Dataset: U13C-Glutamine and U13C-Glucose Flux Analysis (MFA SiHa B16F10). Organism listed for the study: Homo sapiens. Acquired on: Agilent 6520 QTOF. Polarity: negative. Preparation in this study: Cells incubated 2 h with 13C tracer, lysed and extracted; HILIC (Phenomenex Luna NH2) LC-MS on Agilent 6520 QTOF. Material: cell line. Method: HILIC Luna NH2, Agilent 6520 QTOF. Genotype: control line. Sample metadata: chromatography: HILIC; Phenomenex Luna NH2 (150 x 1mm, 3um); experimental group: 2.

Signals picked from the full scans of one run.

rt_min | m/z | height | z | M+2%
6.33 | 391.124 | 3.5e3 | - | -
6.33 | 165.067 | 2.8e3 | - | -
6.33 | 173.093 | 2.5e3 | - | -
6.33 | 223.049 | 2.2e3 | - | -
6.33 | 350.152 | 1.3e3 | - | -
6.33 | 390.163 | 1.0e3 | - | -
6.38 | 289.065 | 1.7e3 | - | -
6.38 | 635.207 | 1.1e3 | - | -
6.40 | 443.130 | 1.6e3 | - | -
6.40 | 779.565 | 1.1e3 | - | -
6.40 | 156.945 | 1.1e3 | - | -
6.42 | 194.938 | 1.1e3 | - | -
6.43 | 388.125 | 1.6e3 | - | -
6.45 | 791.543 | 1.2e3 | - | -
6.47 | 441.133 | 3.4e3 | - | -
6.47 | 331.266 | 1.8e3 | 1 | -
6.47 | 466.173 | 1.1e3 | - | -
6.48 | 417.073 | 2.1e3 | - | -
6.48 | 182.048 | 2.0e3 | - | -
6.48 | 192.987 | 1.1e3 | - | -
6.50 | 413.169 | 2.2e3 | - | -
6.50 | 796.577 | 1.4e3 | - | -
6.50 | 736.524 | 1.3e3 | - | -
6.50 | 225.075 | 1.0e3 | - | -
6.50 | 378.152 | 1.0e3 | - | -
6.52 | 174.056 | 2.8e3 | - | -
6.52 | 247.043 | 2.7e3 | - | -
6.52 | 793.572 | 2.2e3 | - | -
6.52 | 331.124 | 1.3e3 | - | -
6.53 | 229.094 | 3.2e3 | - | -
6.53 | 165.061 | 3.2e3 | - | -
6.53 | 289.059 | 2.1e3 | - | -
6.55 | 373.170 | 1.9e3 | - | -
6.55 | 388.132 | 1.6e3 | - | -
6.55 | 116.964 | 1.2e3 | - | -
6.58 | 292.073 | 2.3e3 | - | -
6.58 | 435.153 | 1.3e3 | - | -
6.60 | 232.923 | 1.6e3 | - | -
6.62 | 243.081 | 1.8e3 | - | -
6.62 | 797.569 | 1.5e3 | - | -
